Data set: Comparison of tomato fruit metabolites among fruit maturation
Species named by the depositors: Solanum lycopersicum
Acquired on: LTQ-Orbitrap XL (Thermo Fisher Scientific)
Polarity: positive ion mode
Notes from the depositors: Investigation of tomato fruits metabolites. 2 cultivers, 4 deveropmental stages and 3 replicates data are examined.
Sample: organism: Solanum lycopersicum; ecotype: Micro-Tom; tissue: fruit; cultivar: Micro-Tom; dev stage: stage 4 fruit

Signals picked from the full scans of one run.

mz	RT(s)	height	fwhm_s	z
974.496	1225	8.5e4	9	1
668.400	1225	7.7e4	11	-
472.746	1225	6.1e4	9	2
451.123	1225	4.0e4	9	-
619.260	1227	6.7e4	11	-
834.909	1227	4.0e4	77	-
533.283	1228	1.0e5	12	2
563.294	1228	9.0e4	12	2
592.384	1230	9.9e4	12	1
1108.554	1230	7.8e4	11	-
650.812	1230	5.4e4	12	-
661.803	1230	4.8e4	9	-
446.859	1230	4.5e4	9	-
821.323	1230	4.2e4	7	-
685.197	1232	2.7e5	11	1
839.335	1232	8.4e4	11	-
677.770	1232	6.0e4	11	-
855.330	1232	5.9e4	11	-
672.794	1232	5.4e4	7	-
168.066	1232	5.3e4	188	-
210.076	1232	4.8e4	177	-
178.086	1232	4.2e4	59	-
521.165	1232	4.0e4	9	-
204.087	1234	2.5e5	177	-
290.142	1234	9.3e4	12	-
538.192	1234	7.9e4	9	-
235.185	1234	7.4e4	18	-
255.106	1234	5.2e4	78	-
376.047	1234	4.1e4	14	-
994.522	1235	3.5e5	9	1
325.092	1235	8.4e4	18	-
606.363	1235	6.3e4	9	-
731.328	1235	4.6e4	9	-
192.066	1235	4.4e4	51	-
549.296	1235	4.1e4	12	-
237.087	1237	9.7e4	54	-
768.329	1237	9.0e4	9	1
519.150	1237	6.5e4	7	-
918.506	1237	5.3e4	12	-
150.020	1237	4.3e4	17	-
231.106	1237	3.9e4	55	-
200.044	1239	5.0e4	20	-
651.310	1241	2.6e5	17	2
671.268	1241	2.1e5	8	2
828.438	1241	1.8e5	18	1
666.794	1241	1.6e5	8	2
686.788	1241	1.2e5	6	2
457.207	1241	1.1e5	10	-
442.859	1241	9.7e4	7	-
1284.585	1241	4.9e4	17	1
223.118	1241	4.8e4	110	-
1289.119	1242	3.7e5	7	2
482.759	1242	1.9e5	7	2
655.803	1242	1.6e5	8	2
416.738	1242	1.5e5	7	2
865.424	1242	1.4e5	6	-
448.183	1242	1.3e5	6	3
497.764	1242	1.2e5	7	2
578.791	1242	1.1e5	10	2
1291.626	1242	9.1e4	9	-
666.385	1242	4.4e4	15	-
859.086	1243	1.6e5	6	3
144.066	1243	8.5e4	60	-
200.092	1243	6.3e4	57	-
853.414	1245	2.3e5	15	3
875.069	1245	1.2e5	8	-
271.081	1245	9.6e4	86	-
654.784	1245	9.3e4	21	-
578.025	1245	7.7e4	15	-
109.028	1245	6.0e4	116	-
679.287	1245	5.6e4	17	-
189.769	1245	5.5e4	21	-
142.235	1245	5.0e4	6	-
165.055	1245	4.4e4	116	-
581.236	1245	3.9e4	17	-
644.295	1246	2.5e5	13	2
814.420	1246	2.3e5	13	1
644.338	1246	2.3e5	21	2
814.489	1246	2.2e5	14	1
814.432	1246	2.1e5	10	1
1270.532	1246	2.0e5	10	1
644.795	1246	1.3e5	15	2
1276.945	1246	1.3e5	8	-
946.501	1246	1.3e5	15	-
459.159	1246	1.2e5	15	-
663.769	1246	1.1e5	18	-
1277.282	1246	1.1e5	10	-
189.738	1246	1.0e5	17	-
577.841	1246	9.9e4	8	3
1271.045	1246	9.6e4	13	2
289.092	1246	9.4e4	46	-
1139.568	1246	9.3e4	15	-
189.730	1246	9.0e4	15	-
295.095	1246	8.7e4	21	-
577.962	1246	8.0e4	13	-
182.081	1246	7.6e4	29	-
189.752	1246	7.4e4	17	-
189.757	1246	7.4e4	17	-
223.060	1246	7.3e4	10	-
309.988	1246	7.1e4	11	-
189.750	1246	6.9e4	17	-
189.761	1246	6.9e4	17	-
295.109	1246	6.8e4	17	-
189.711	1246	6.5e4	17	-
189.708	1246	6.3e4	17	-
563.772	1246	6.1e4	8	-
644.264	1246	6.1e4	15	-
189.705	1246	6.1e4	10	-
207.065	1246	6.1e4	63	-
189.772	1246	6.0e4	14	-
189.719	1246	6.0e4	18	-
161.206	1246	5.8e4	18	-
1278.098	1246	5.8e4	10	2
189.767	1246	5.5e4	18	-
189.702	1246	5.4e4	13	-
198.399	1246	5.2e4	20	-
237.076	1246	5.1e4	111	-
421.134	1246	5.0e4	18	-
189.697	1246	4.6e4	14	-
256.081	1246	4.5e4	39	-
661.767	1246	4.4e4	10	-
652.382	1246	4.4e4	11	-
307.990	1246	4.3e4	18	-
1279.121	1248	3.0e5	15	-
868.730	1248	2.4e5	15	3
865.044	1248	1.6e5	13	1
814.498	1248	1.6e5	15	1
212.092	1248	1.5e5	29	-
327.486	1248	1.4e5	17	-
431.530	1248	1.2e5	18	-
577.759	1248	1.1e5	11	-
669.794	1248	1.0e5	17	2
577.811	1248	9.6e4	14	-
317.653	1248	8.4e4	11	-
577.983	1248	7.3e4	13	-
277.092	1248	6.3e4	15	-
170.081	1248	6.0e4	27	-
189.691	1248	4.7e4	6	-
189.779	1248	4.3e4	20	-
189.787	1248	4.1e4	8	-
473.754	1249	3.8e5	17	1
141.402	1249	2.8e5	13	-
442.180	1249	2.7e5	21	3
1274.618	1249	2.6e5	13	1
407.733	1249	2.5e5	17	2
115.039	1249	2.3e5	24	-
644.352	1249	1.2e5	13	2
644.285	1249	9.5e4	15	-
668.294	1249	8.1e4	17	-
578.274	1249	7.8e4	15	-
578.198	1249	7.5e4	14	-
472.244	1249	7.1e4	18	-
189.743	1249	6.9e4	17	-
680.032	1249	6.5e4	13	-
198.403	1249	6.1e4	14	-
317.778	1249	4.3e4	8	-
259.081	1250	3.8e5	15	1
569.786	1250	3.6e5	18	2
658.291	1250	3.1e5	21	-
646.798	1250	2.8e5	23	2
141.346	1250	2.7e5	11	-
241.071	1250	2.1e5	20	-
1138.564	1250	1.8e5	14	-
645.545	1250	1.4e5	11	2
577.888	1250	1.3e5	8	-
199.187	1250	1.2e5	15	-
577.908	1250	1.1e5	16	-
203.615	1250	1.0e5	14	-
189.746	1250	9.4e4	17	-
199.180	1250	9.0e4	468	-
189.732	1250	8.8e4	18	-
754.424	1250	8.4e4	17	1
189.764	1250	8.4e4	15	-
577.931	1250	8.1e4	17	-
189.755	1250	7.9e4	17	-
161.080	1250	7.9e4	20	-
947.505	1250	7.7e4	14	-
355.160	1250	7.5e4	11	-
834.407	1250	7.4e4	6	-
189.724	1250	7.4e4	20	-
199.184	1250	7.3e4	11	-
189.716	1250	7.2e4	15	-
189.722	1250	7.2e4	17	-
317.903	1250	7.1e4	11	-
648.287	1250	6.6e4	23	-
189.713	1250	6.3e4	10	-
870.400	1250	6.0e4	10	-
862.396	1250	5.9e4	14	-
474.182	1250	5.6e4	15	-
346.955	1250	5.3e4	14	-
644.776	1250	5.3e4	15	-
860.054	1250	5.0e4	10	-
189.775	1250	5.0e4	18	-
189.694	1250	4.7e4	7	-
701.828	1250	4.1e4	15	-
865.379	1252	3.7e5	11	-
865.713	1252	2.6e5	15	-
670.788	1252	1.5e5	17	2
855.392	1252	1.5e5	14	3
199.190	1252	1.4e5	14	-
